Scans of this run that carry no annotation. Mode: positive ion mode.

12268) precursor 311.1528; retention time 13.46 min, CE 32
80.9482 547
84.9594 999
208.8829 629
218.8690 635
225.0438 445
296.9164 595

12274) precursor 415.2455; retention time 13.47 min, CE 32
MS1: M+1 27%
80.9475 8
84.0794 7
383.2189 10
397.2318 70
415.2437 999

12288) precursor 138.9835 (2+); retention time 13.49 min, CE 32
56.0887 822
128.4352 711
162.0260 999

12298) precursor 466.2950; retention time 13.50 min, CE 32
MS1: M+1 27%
66.0880 28
80.9482 44
91.0545 34
105.0701 34
132.0113 57
202.1599 66
420.2892 87
448.2548 51
466.2964 999

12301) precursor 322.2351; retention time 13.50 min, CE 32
72.9370 73
84.9378 47
84.9598 47
190.8741 97
206.8680 62
208.8827 203
218.8698 113
220.8842 63
224.8795 37
244.1638 31
248.8765 29
290.2092 898
290.9329 47
302.7839 34
308.9375 192
322.2374 999

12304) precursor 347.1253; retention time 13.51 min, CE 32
80.9469 638
189.0394 474
233.0681 709
251.0733 451
287.1829 999
291.1156 557

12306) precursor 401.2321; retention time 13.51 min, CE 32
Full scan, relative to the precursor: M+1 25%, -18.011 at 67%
58.0621 321
282.0845 868
323.2047 450
369.1993 999

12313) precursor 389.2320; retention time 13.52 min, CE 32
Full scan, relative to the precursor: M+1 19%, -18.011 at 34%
95.0854 49
119.0863 46
143.0856 62
157.1004 53
171.0815 73
199.1445 47
220.0235 55
227.1434 131
255.1373 229
283.1348 60
297.2194 145
307.2086 105
325.2157 682
343.2308 240
353.2108 999
357.2067 324
371.1239 65
371.2209 642
389.2367 979

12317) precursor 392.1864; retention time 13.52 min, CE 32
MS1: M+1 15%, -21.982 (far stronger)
57.0701 38
71.0850 28
116.9539 25
149.0235 305
150.0272 47
167.0336 27
215.2672 27
308.1966 35
332.9682 28
374.2453 26
392.1841 999

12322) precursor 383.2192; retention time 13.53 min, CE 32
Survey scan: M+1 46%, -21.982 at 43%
365.2096 16
383.2194 999

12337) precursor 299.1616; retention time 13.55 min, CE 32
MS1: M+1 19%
299.1613 999
299.2883 7
299.3211 8

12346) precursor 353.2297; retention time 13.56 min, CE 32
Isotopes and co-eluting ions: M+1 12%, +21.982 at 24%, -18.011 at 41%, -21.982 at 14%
80.9480 950
181.0851 836
204.8731 544
266.9821 825
274.9766 670
335.2000 999

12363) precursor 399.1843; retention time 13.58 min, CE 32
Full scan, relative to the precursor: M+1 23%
56.9651 45
98.8917 37
273.0765 63
281.1109 38
291.0891 42
302.7901 44
381.1711 109
381.2892 91
399.1866 999

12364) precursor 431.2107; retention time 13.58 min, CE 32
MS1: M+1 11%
56.9650 27
80.9477 22
86.0337 15
171.0684 25
191.0397 18
213.0474 19
259.0998 20
265.1111 17
273.0757 19
281.1072 22
303.0914 18
381.1743 102
399.1847 999
399.2788 16
417.1943 423
431.2087 91

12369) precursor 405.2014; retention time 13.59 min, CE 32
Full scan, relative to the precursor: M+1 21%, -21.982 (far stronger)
74.0350 35
80.9482 51
109.8770 45
123.9585 35
373.1665 48
391.1831 53
405.2006 999

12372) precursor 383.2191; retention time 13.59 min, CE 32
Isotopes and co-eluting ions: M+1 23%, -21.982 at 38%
365.2103 7
383.2192 999

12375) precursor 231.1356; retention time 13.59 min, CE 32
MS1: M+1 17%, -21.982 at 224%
54.0062 47
84.9596 145
100.9497 43
105.0339 44
141.0155 44
174.9002 52
184.9505 80
185.0083 52
186.9117 59
187.0110 134
192.9118 46
199.0232 49
201.0238 79
203.0195 70
216.9210 59
217.0334 222
218.8704 56
231.1337 999

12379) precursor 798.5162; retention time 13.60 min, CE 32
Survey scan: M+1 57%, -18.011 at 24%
69.0694 43
81.0708 49
346.2364 171
445.3073 42
446.2865 213
464.2986 124
468.2882 41
538.3570 50
554.3421 43
780.5031 390
798.5131 999

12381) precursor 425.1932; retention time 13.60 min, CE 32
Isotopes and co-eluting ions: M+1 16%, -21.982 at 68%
80.9474 81
298.1167 58
347.2268 54
425.1912 999

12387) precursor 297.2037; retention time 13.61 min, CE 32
73.0473 145
84.9594 149
203.8665 91
227.8940 74
253.8669 325
265.0195 324
267.0011 287
268.8223 205
271.8760 92
279.2331 150
281.0515 598
283.0301 932
283.9129 109
284.0346 90
285.0472 131
297.2046 999

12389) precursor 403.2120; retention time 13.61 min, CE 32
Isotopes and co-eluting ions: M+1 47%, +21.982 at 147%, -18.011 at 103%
80.9482 338
95.0858 316
226.2173 999
385.2018 386

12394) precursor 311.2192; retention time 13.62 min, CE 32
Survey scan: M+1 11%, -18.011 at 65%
69.0698 6
73.0466 7
80.9478 13
84.9596 23
96.9379 8
146.9759 9
177.1172 7
208.8848 14
218.8680 8
220.8840 9
225.0434 10
241.0400 8
283.0283 8
284.8763 7
296.9139 14
311.2198 999

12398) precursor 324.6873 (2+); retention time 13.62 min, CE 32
67.0545 274
76.0393 276
81.0700 348
85.0283 387
93.0703 221
95.0854 257
98.0596 208
105.0700 205
121.1013 232
130.0871 256
133.1002 195
144.1021 609
145.1030 241
162.1128 460
196.5792 290
202.8733 740
204.1216 234
218.8685 687
220.8835 704
223.1276 178
278.9428 418
289.1220 283
290.9613 466
296.9544 884
308.9762 606
309.9436 243
314.9622 456
324.6859 999

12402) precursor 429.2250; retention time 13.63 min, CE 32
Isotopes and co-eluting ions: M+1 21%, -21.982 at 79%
74.9999 89
98.9842 999
208.9520 281
318.9231 67
429.2202 632

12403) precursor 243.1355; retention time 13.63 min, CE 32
84.9602 133
95.0864 116
99.0810 123
105.0339 76
180.9621 58
182.9412 103
183.9107 53
183.9433 71
184.9149 131
184.9556 63
196.9203 115
196.9636 169
202.8742 139
210.9364 99
210.9790 126
211.0659 118
214.9305 54
214.9764 116
220.8846 207
228.9199 93
228.9929 64
229.0744 413
243.1356 999

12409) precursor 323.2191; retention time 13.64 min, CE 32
72.9370 303
84.9378 211
84.9596 81
98.9843 324
102.9480 116
131.9486 86
134.9550 86
190.8732 500
191.8779 121
196.9979 86
202.8755 136
206.8689 340
208.8836 999
215.0079 120
218.8678 707
220.8862 255
222.8991 146
224.8773 238
234.8617 129
236.8769 149
248.8754 106
252.8737 151
277.0976 138
290.9208 126
291.1930 107
308.9348 823

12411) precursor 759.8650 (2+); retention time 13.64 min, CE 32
276.9478 59
307.8049 72
331.7985 98
377.8774 79
397.8999 52
404.9044 55
405.8769 123
423.8926 63
435.9205 120
437.9213 59
439.9154 396
440.9140 95
453.9224 70
512.8528 53
538.8739 64
584.9113 82
594.8981 85
596.8871 138
597.8959 50
598.8906 999
599.8946 303
600.8952 62
612.8921 114
723.3942 51
741.4426 130
755.8619 72
757.8635 309
920.8297 60

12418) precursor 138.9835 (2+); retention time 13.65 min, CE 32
50.0142 839
61.0117 949
71.0222 825
81.6811 999
84.9958 906

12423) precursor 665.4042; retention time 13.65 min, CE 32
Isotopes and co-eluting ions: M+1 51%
81.0700 438
99.0801 572
148.8490 379
302.8189 427
315.1948 553
402.1424 386
611.3751 454
629.3739 722
647.3896 999
665.4080 763

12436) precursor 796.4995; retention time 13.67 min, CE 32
69.3830 74
127.1328 66
128.7462 67
778.4709 137
796.4965 999

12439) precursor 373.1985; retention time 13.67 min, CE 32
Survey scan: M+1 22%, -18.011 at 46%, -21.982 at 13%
61.9265 5
80.9479 6
85.0281 24
373.1976 999

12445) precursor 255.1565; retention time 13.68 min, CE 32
80.9483 82
84.9598 999
102.9710 64
116.9680 51
139.0730 140
146.9798 101
164.9896 198
166.9456 64
168.9254 80
183.0003 109
185.9274 51
186.9359 61
190.9695 131
194.9996 233
196.9205 71
196.9580 136
203.9397 67
208.9795 344
211.0270 51
213.0105 457
222.9944 547
225.0450 74
226.9831 274
227.0318 65
231.0215 118
240.9402 117
241.0062 407
255.1600 271

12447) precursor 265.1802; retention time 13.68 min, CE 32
57.0702 101
69.0701 41
72.9370 68
84.9598 110
96.9375 43
121.0999 44
135.1157 36
146.9734 64
176.9002 56
190.9850 50
202.9849 124
206.8698 36
208.8849 56
209.1181 74
220.9950 122
227.9524 110
232.9960 72
234.9620 50
236.9566 50
237.9083 51
251.0085 107
265.1773 999

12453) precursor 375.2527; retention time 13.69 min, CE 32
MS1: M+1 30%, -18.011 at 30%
80.9471 999
197.0916 631

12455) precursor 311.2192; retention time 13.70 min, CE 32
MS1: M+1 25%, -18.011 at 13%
72.9374 11
80.9477 15
84.9597 21
114.9483 9
123.0419 8
146.9742 9
146.9994 9
158.9797 7
185.0425 93
186.0501 23
218.8679 15
225.0423 14
265.0155 10
284.8809 15
293.2130 11
293.9930 5
294.0529 270
294.1283 14
295.0584 17
311.2198 999

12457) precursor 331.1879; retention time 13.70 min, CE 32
69.9398 115
80.9479 136
84.9601 164
98.9842 999
174.9897 119
317.1306 191

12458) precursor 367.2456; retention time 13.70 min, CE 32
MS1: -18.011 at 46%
80.9477 186
213.0172 75
335.2195 100
338.9279 91
367.2487 999

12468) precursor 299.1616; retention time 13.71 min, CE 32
64.0653 433
73.0474 391
84.9602 512
145.1002 403
159.0824 488
185.1364 504
201.1290 603
215.1450 465
253.8486 580
255.8616 999
270.8161 571
271.8624 452
272.8547 503
281.0550 476
281.1901 729
285.0273 821

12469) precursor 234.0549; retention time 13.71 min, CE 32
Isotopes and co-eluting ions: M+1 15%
55.9347 288
71.9292 183
72.9371 370
80.9482 109
84.9595 228
90.9481 285
102.9482 188
105.9352 112
116.9636 106
118.9442 118
128.9634 159
132.9585 108
142.9782 217
145.0498 877
147.9825 167
150.9691 126
156.0422 214
158.9749 199
173.0494 233
174.0515 699
202.0493 999
206.0191 121
219.9768 184
220.0291 271

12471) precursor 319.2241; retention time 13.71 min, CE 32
51.9403 80
67.9349 109
84.9376 109
84.9598 86
102.9487 45
118.9439 40
131.0272 37
184.8635 45
191.0153 52
200.8557 46
201.8655 118
202.8736 441
203.8791 128
218.8680 526
219.8736 156
220.8838 630
221.8851 95
230.8649 79
234.8982 88
242.9019 41
273.2204 50
287.1552 86
301.2157 142
304.9373 222
319.2220 999

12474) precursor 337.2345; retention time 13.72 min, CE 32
67.9349 65
80.9474 37
139.0743 41
190.8741 47
200.8578 47
201.8649 49
202.8742 181
208.8827 96
218.8681 365
219.8723 55
220.8835 243
242.9067 42
248.8836 44
253.0783 34
258.8640 97
276.9473 44
290.9617 104
301.2154 61
308.8954 71
308.9669 128
319.2256 45
322.9174 77
337.2383 999

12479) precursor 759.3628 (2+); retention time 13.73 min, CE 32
190.8724 59
273.8011 66
276.9473 60
291.8059 55
303.8069 51
307.8026 56
308.8101 47
309.8067 52
377.8781 49
379.8748 50
397.9031 113
405.8772 122
435.9215 157
437.9206 83
439.9181 453
440.9155 100
453.9252 137
538.8690 57
556.8694 61
584.9056 111
585.9115 70
596.8965 188
597.8927 73
598.8906 999
599.8878 328
600.8998 75
612.8892 120
920.8555 109

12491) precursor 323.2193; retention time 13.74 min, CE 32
72.9370 297
84.9374 185
163.0049 85
172.1376 96
173.8696 89
190.8732 486
191.8796 91
202.8745 148
206.8663 334
207.1370 135
207.8766 130
208.8835 999
215.0061 102
217.1297 81
218.8660 602
219.8708 95
220.8852 261
224.8774 195
226.8945 111
230.8659 86
236.8778 110
248.8769 164
252.8742 91
277.0987 171
290.9251 109
291.1946 156
308.9360 792
309.9393 105

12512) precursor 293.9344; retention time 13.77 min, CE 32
68.0300 43
84.9599 116
150.9198 44
174.9012 71
221.8861 56
230.8916 72
248.9003 162
249.1867 126
250.1873 227
251.1909 999
252.1976 59
261.9088 61
265.8285 59
265.9184 43
266.9090 46
279.9200 125

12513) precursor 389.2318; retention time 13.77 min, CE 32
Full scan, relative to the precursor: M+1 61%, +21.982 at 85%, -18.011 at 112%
80.9478 244
85.0649 71
157.0994 82
159.0805 78
171.0829 68
227.1430 160
255.1389 255
297.2228 154
307.2025 68
325.2153 999
339.1967 74
343.2275 384
353.2119 934
357.1965 123
360.9025 87
364.0627 93
371.2214 882

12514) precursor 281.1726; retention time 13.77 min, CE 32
57.0706 520
80.9486 371
84.9593 557
95.0868 367
165.0920 999
174.8997 313
180.8893 674
208.8846 498
209.7591 338
220.9031 330
226.8942 725
234.9221 385
238.8954 477
249.1856 586
266.9995 311

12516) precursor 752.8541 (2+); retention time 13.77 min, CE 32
157.6619 109
397.9003 169
439.9142 696
440.9178 199
453.9212 123
598.8896 999
599.8912 237
612.8710 125
734.4420 341
735.4226 206
880.4422 123

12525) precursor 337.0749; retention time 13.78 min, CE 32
84.9373 10
127.0363 52
129.0520 17
184.8619 10
190.8740 10
201.8668 15
202.8730 43
208.8816 13
218.8682 62
220.8849 31
250.9998 10
253.0525 11
258.8631 13
290.9588 25
291.1057 40
308.8952 12
308.9706 20
322.9217 15
337.0765 999

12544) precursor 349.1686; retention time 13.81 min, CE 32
71.9515 21
84.9598 999
99.0788 15
102.9696 58
157.1025 15
223.0255 28
261.0808 16
272.9791 62
279.0891 48
317.1418 376
317.2113 20
335.1531 849
335.2338 13

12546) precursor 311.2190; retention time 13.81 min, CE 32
73.0469 13
80.9485 24
84.9604 30
96.9377 14
225.0433 16
284.8740 14
296.9156 16
311.2237 999

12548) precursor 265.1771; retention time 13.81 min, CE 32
57.0700 57
72.9374 104
84.9597 194
96.9383 98
146.9745 169
176.8985 108
188.8990 62
188.9710 77
190.9834 129
202.9861 164
208.8868 85
218.9198 96
220.9494 90
220.9965 253
227.9529 220
232.9375 84
232.9948 146
234.9631 102
236.8741 75
236.9571 134
237.9105 102
251.0062 128
265.1752 999

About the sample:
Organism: Homo sapiens
Instrument: Thermo Q Exactive HF-X Orbitrap
Material: seminal plasma
Clinical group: low semen quality
Birth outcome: Not-live birth
Sample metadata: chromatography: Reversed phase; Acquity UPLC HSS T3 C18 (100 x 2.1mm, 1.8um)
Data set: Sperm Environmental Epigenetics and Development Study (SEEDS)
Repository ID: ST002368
